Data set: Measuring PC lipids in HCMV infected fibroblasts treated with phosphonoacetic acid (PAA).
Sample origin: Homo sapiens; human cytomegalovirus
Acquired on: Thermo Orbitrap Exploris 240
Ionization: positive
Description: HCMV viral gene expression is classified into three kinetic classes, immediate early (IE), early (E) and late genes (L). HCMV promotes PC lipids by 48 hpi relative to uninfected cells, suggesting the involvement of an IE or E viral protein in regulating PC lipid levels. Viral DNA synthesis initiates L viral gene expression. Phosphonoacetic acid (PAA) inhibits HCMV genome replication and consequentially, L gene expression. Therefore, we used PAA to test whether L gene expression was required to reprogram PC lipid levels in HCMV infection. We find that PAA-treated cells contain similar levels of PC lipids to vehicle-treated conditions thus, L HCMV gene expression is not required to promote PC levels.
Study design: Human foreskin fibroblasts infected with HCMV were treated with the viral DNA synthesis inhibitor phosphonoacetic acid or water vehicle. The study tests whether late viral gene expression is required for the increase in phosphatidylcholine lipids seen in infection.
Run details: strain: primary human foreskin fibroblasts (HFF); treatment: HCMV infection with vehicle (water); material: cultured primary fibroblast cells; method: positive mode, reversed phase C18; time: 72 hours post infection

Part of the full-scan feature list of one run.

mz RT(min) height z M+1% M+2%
778.7434 12.44 1.6e6 1 59 21
699.6048 12.44 1.3e6 1 53 16
750.7121 12.44 1.2e6 1 58 -
764.7278 12.44 8.9e5 1 55 -
890.8168 12.50 9.0e5 1 65 24
852.8013 12.55 3.3e6 1 58 19
936.8946 12.55 1.7e6 1 69 22
894.8482 12.55 1.3e6 1 72 21
922.8757 12.55 9.7e5 1 71 25
908.8637 12.57 9.0e5 1 65 23
928.8324 12.58 8.8e5 - - -
720.6653 12.60 1.6e6 1 68 17
878.8169 12.63 7.6e6 1 67 23
962.9105 12.63 3.7e6 1 66 29
920.8637 12.63 3.0e6 1 63 -
948.8940 12.63 2.0e6 1 78 25
934.8794 12.63 1.9e6 1 69 -
883.7724 12.63 9.3e5 1 64 26
904.8325 12.71 8.0e6 1 64 19
988.9262 12.71 3.5e6 1 64 23
946.8793 12.71 2.3e6 1 76 -
974.9105 12.71 2.0e6 1 81 28
960.8948 12.71 1.5e6 1 78 -
746.6810 12.71 1.3e6 1 55 18
909.7877 12.71 1.1e6 1 69 19
1328.2205 12.71 9.5e5 1 90 -
369.3516 12.73 1.2e7 1 27 4
1323.2653 12.73 1.8e6 1 85 46
675.6049 12.73 1.7e6 1 51 14
712.6965 12.73 1.6e6 1 62 15
754.7436 12.73 1.1e6 1 55 -
696.6653 12.78 5.2e6 1 57 15
738.7121 12.78 3.0e6 1 49 -
701.6205 12.78 2.3e6 1 61 17
780.7592 12.78 2.1e6 1 58 20
930.8480 12.78 1.6e6 1 66 25
752.7278 12.78 1.5e6 1 51 -
766.7435 12.78 1.1e6 1 65 -
1375.2964 12.78 9.1e5 1 111 48
772.6966 12.84 1.4e6 1 53 14
722.6809 12.90 1.2e6 1 51 12
880.8325 12.95 1.4e6 1 58 16
990.9417 13.03 1.2e6 1 68 27
906.8482 13.05 2.6e6 1 60 23
748.6966 13.05 1.8e6 1 59 18
948.8950 13.05 9.1e5 1 80 -
932.8638 13.10 1.4e6 1 63 22
774.7122 13.16 1.3e6 1 57 15
369.3516 13.24 2.8e6 1 27 4
724.6966 13.24 1.7e6 1 63 18
766.7435 13.24 1.1e6 1 67 16
808.7905 13.24 8.9e5 1 60 17
750.7121 13.35 1.5e6 1 58 18
776.7278 13.48 2.3e6 1 65 17
960.8949 13.48 1.2e6 1 67 29
818.7748 13.48 8.9e5 1 65 26
369.3515 13.67 6.0e6 1 30 4
752.7278 13.67 5.9e6 1 56 19
794.7747 13.67 3.0e6 1 60 23
836.8217 13.67 2.3e6 1 61 22
757.6831 13.69 1.9e6 1 54 17
808.7904 13.69 1.5e6 1 64 21
822.8061 13.69 1.4e6 1 65 25
778.7434 13.77 2.1e6 1 51 22
820.7903 13.77 9.5e5 1 56 -
962.9109 13.80 1.1e6 1 69 26
988.9262 13.85 1.4e6 1 73 26
369.3516 14.11 8.9e6 1 30 3
780.7591 14.11 8.1e6 1 57 17
822.8061 14.11 4.2e6 1 63 21
864.8530 14.11 3.1e6 1 62 22
836.8217 14.11 2.4e6 1 58 29
785.7145 14.11 2.2e6 1 58 18
850.8374 14.11 1.7e6 1 64 21
1543.4841 14.11 8.9e5 1 124 89
990.9419 14.17 1.0e6 1 66 26
369.3515 14.49 4.0e6 1 33 5
824.8216 14.49 1.1e6 1 61 17
866.8684 14.49 1.0e6 1 59 20
782.7748 14.49 9.2e5 1 54 17
808.7903 14.51 1.8e6 1 69 20
850.8374 14.51 1.0e6 1 69 -
369.3515 14.89 8.8e5 1 29 -
209.2012 18.94 1.7e6 - - -
256.1842 20.45 2.5e6 - - -
513.8423 21.72 1.0e6 - - -
296.2154 21.85 1.1e6 - - -
413.2662 22.03 5.9e6 1 27 -
429.2401 22.11 2.0e6 1 26 8
760.5852 22.32 1.1e6 1 46 11
576.4173 26.82 1.0e6 1 32 9
256.2634 27.05 2.3e7 1 19 -
284.2947 27.25 1.7e7 1 18 -
338.3418 27.40 5.7e6 1 28 4
256.1842 27.40 1.3e6 - - -
415.2726 27.40 1.1e6 - - -
436.3253 27.40 1.1e6 - - -
480.3954 27.41 2.7e6 - - -
261.1485 27.46 1.1e6 - - -
820.5203 27.48 1.6e6 - - -
